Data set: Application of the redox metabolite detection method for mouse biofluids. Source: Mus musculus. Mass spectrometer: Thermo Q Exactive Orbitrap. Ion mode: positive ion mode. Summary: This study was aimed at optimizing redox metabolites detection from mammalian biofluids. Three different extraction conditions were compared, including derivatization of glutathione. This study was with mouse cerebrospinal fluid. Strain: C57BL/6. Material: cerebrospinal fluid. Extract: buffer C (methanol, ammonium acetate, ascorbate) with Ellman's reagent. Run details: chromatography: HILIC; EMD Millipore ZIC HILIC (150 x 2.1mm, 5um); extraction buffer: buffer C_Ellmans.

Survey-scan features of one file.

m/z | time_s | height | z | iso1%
220.133 | 891 | 2.6e4 | - | -
468.389 | 891 | 2.3e4 | - | -
142.134 | 891 | 2.2e4 | - | -
251.070 | 891 | 2.2e4 | - | -
136.076 | 891 | 2.1e4 | - | -
84.044 | 891 | 2.0e4 | - | -
285.199 | 891 | 2.0e4 | - | -
452.880 | 891 | 2.0e4 | - | -
244.933 | 893 | 3.3e4 | - | -
212.164 | 893 | 2.8e4 | - | -
332.005 | 893 | 2.5e4 | - | -
140.107 | 893 | 2.4e4 | - | -
201.160 | 893 | 2.0e4 | - | -
167.081 | 894 | 2.4e4 | - | -
300.201 | 894 | 2.3e4 | - | -
417.238 | 894 | 2.2e4 | - | -
256.263 | 896 | 3.1e4 | - | -
229.235 | 896 | 3.0e4 | - | -
185.153 | 896 | 2.8e4 | - | -
173.117 | 896 | 2.3e4 | - | -
686.199 | 896 | 2.1e4 | - | -
121.101 | 896 | 1.9e4 | - | -
550.216 | 897 | 2.1e4 | - | -
140.971 | 897 | 2.0e4 | - | -
191.128 | 897 | 1.9e4 | - | -
159.100 | 897 | 1.9e4 | - | -
279.180 | 897 | 1.8e4 | - | -
304.936 | 899 | 2.0e4 | - | -
199.133 | 900 | 1.9e4 | - | -
210.112 | 902 | 1.9e4 | - | -
174.112 | 902 | 1.7e4 | - | -
798.998 | 903 | 1.1e5 | 1 | 36
125.038 | 903 | 4.9e4 | - | -
180.102 | 903 | 2.2e4 | - | -
512.415 | 903 | 2.2e4 | - | -
152.071 | 903 | 2.0e4 | - | -
196.967 | 903 | 2.0e4 | - | -
147.113 | 903 | 1.9e4 | - | -
127.050 | 903 | 1.8e4 | - | -
139.018 | 905 | 1.1e5 | - | -
759.220 | 906 | 2.4e4 | 1 | 70
803.951 | 908 | 2.5e4 | - | -
125.038 | 909 | 4.5e4 | - | -
170.165 | 909 | 2.8e4 | - | -
380.336 | 909 | 2.7e4 | - | -
404.235 | 911 | 1.9e4 | - | -
190.050 | 912 | 2.6e4 | - | -
196.133 | 912 | 2.5e4 | - | -
121.076 | 912 | 2.1e4 | - | -
98.984 | 914 | 3.5e4 | - | -
217.107 | 914 | 2.6e4 | - | -
118.068 | 914 | 2.1e4 | - | -
159.157 | 914 | 1.8e4 | - | -
232.042 | 915 | 2.1e4 | - | -
136.076 | 915 | 1.7e4 | - | -
139.018 | 917 | 9.7e4 | - | -
166.144 | 917 | 3.1e4 | - | -
153.102 | 917 | 2.1e4 | - | -
292.908 | 917 | 1.8e4 | - | -
189.135 | 918 | 3.4e4 | - | -
317.149 | 918 | 3.0e4 | - | -
221.138 | 918 | 1.8e4 | - | -
126.066 | 920 | 2.3e4 | - | -
262.165 | 920 | 2.2e4 | - | -
166.086 | 920 | 1.8e4 | - | -
222.112 | 921 | 3.4e4 | - | -
98.984 | 921 | 3.1e4 | - | -
274.910 | 923 | 3.2e4 | - | -
239.128 | 923 | 2.3e4 | - | -
312.228 | 923 | 2.2e4 | - | -
195.138 | 923 | 2.1e4 | - | -
183.138 | 923 | 2.0e4 | - | -
87.044 | 923 | 2.0e4 | - | -
476.321 | 923 | 1.8e4 | - | -
128.071 | 924 | 3.4e4 | - | -
142.134 | 924 | 2.3e4 | - | -
143.048 | 924 | 1.8e4 | - | -
127.087 | 926 | 3.7e4 | - | -
305.268 | 926 | 2.6e4 | - | -
240.096 | 926 | 2.6e4 | - | -
164.136 | 926 | 2.3e4 | - | -
181.170 | 926 | 2.1e4 | - | -
143.081 | 926 | 1.8e4 | - | -
179.990 | 929 | 2.0e4 | - | -
116.002 | 929 | 1.9e4 | - | -
139.018 | 930 | 1.2e5 | - | -
201.160 | 930 | 2.5e4 | - | -
375.925 | 930 | 1.8e4 | - | -
154.948 | 932 | 2.5e4 | - | -
209.165 | 932 | 2.2e4 | - | -
89.107 | 932 | 2.1e4 | - | -
154.050 | 932 | 2.0e4 | - | -
362.210 | 932 | 1.9e4 | - | -
417.238 | 933 | 2.4e4 | - | -
251.046 | 933 | 2.3e4 | - | -
88.112 | 933 | 2.0e4 | - | -
156.077 | 935 | 2.5e4 | - | -
215.164 | 935 | 2.5e4 | - | -
457.157 | 935 | 2.2e4 | - | -
177.112 | 936 | 2.0e4 | - | -
364.136 | 936 | 2.0e4 | - | -
312.228 | 936 | 1.8e4 | - | -
203.143 | 938 | 2.7e4 | - | -
127.123 | 938 | 2.1e4 | - | -
686.199 | 938 | 2.0e4 | - | -
157.086 | 938 | 1.9e4 | - | -
159.100 | 938 | 1.9e4 | - | -
180.102 | 939 | 2.4e4 | - | -
372.065 | 941 | 4.3e4 | - | -
126.091 | 941 | 2.3e4 | - | -
309.226 | 941 | 2.1e4 | - | -
278.247 | 941 | 1.9e4 | - | -
154.123 | 941 | 1.8e4 | - | -
127.050 | 942 | 2.1e4 | - | -
405.299 | 942 | 1.9e4 | - | -
185.092 | 944 | 2.3e4 | - | -
254.175 | 944 | 2.2e4 | - | -
570.456 | 945 | 3.7e4 | - | -
358.979 | 945 | 2.9e4 | - | -
362.897 | 945 | 2.3e4 | - | -
708.487 | 945 | 2.3e4 | - | -
202.069 | 945 | 2.2e4 | - | -
232.042 | 945 | 2.2e4 | - | -
201.160 | 945 | 2.0e4 | - | -
239.128 | 945 | 1.9e4 | - | -
380.336 | 945 | 1.8e4 | - | -
213.185 | 945 | 1.7e4 | - | -
124.112 | 947 | 3.4e4 | - | -
127.112 | 947 | 3.0e4 | - | -
112.095 | 947 | 2.8e4 | - | -
116.071 | 947 | 2.5e4 | - | -
251.070 | 947 | 2.3e4 | - | -
143.048 | 947 | 2.0e4 | - | -
223.096 | 947 | 1.9e4 | - | -
759.220 | 947 | 1.8e4 | - | -
614.481 | 947 | 1.8e4 | - | -
89.071 | 947 | 1.8e4 | - | -
438.841 | 948 | 2.6e4 | - | -
170.925 | 948 | 2.1e4 | - | -
200.128 | 948 | 1.8e4 | - | -
460.269 | 950 | 2.2e4 | - | -
375.902 | 950 | 2.1e4 | - | -
118.068 | 950 | 2.0e4 | - | -
151.075 | 950 | 2.0e4 | - | -
117.139 | 951 | 3.0e4 | - | -
189.148 | 951 | 2.6e4 | - | -
304.936 | 951 | 2.0e4 | - | -
165.139 | 951 | 1.9e4 | - | -
136.112 | 951 | 1.9e4 | - | -
116.002 | 951 | 1.8e4 | - | -
181.122 | 953 | 2.6e4 | - | -
337.940 | 953 | 2.4e4 | - | -
120.089 | 953 | 2.0e4 | - | -
191.128 | 953 | 1.9e4 | - | -
74.094 | 954 | 3.7e4 | - | -
127.075 | 954 | 2.6e4 | - | -
121.101 | 954 | 2.1e4 | - | -
182.024 | 954 | 1.9e4 | - | -
300.923 | 956 | 2.3e4 | - | -
476.321 | 956 | 1.9e4 | - | -
195.138 | 957 | 1.8e4 | - | -
137.096 | 957 | 1.8e4 | - | -
140.107 | 959 | 2.7e4 | - | -
210.112 | 959 | 2.2e4 | - | -
333.334 | 959 | 2.1e4 | - | -
183.138 | 959 | 2.0e4 | - | -
405.299 | 959 | 1.7e4 | - | -
160.181 | 960 | 3.3e4 | - | -
98.096 | 960 | 2.9e4 | - | -
164.128 | 960 | 2.4e4 | - | -
180.102 | 960 | 2.2e4 | - | -
472.339 | 960 | 2.2e4 | - | -
512.415 | 960 | 2.2e4 | - | -
173.201 | 960 | 2.1e4 | - | -
103.131 | 960 | 2.0e4 | - | -
400.253 | 960 | 1.8e4 | - | -
230.175 | 962 | 2.3e4 | - | -
760.217 | 962 | 2.2e4 | - | -
114.055 | 962 | 1.8e4 | - | -
125.038 | 963 | 3.8e4 | - | -
186.185 | 963 | 2.8e4 | - | -
215.164 | 963 | 2.6e4 | - | -
166.046 | 963 | 2.3e4 | - | -
126.091 | 963 | 2.0e4 | - | -
154.134 | 963 | 1.9e4 | - | -
139.018 | 965 | 9.7e4 | - | -
251.978 | 965 | 2.0e4 | - | -
421.000 | 966 | 3.5e4 | - | -
239.128 | 966 | 2.6e4 | - | -
117.102 | 966 | 2.6e4 | - | -
438.840 | 966 | 2.1e4 | - | -
159.065 | 966 | 1.9e4 | - | -
179.990 | 968 | 2.5e4 | - | -
153.139 | 968 | 1.8e4 | - | -
98.984 | 970 | 3.5e4 | - | -
157.086 | 970 | 2.5e4 | - | -
280.162 | 970 | 2.4e4 | - | -
217.107 | 970 | 2.3e4 | - | -
362.209 | 970 | 2.2e4 | - | -
334.873 | 970 | 2.0e4 | - | -
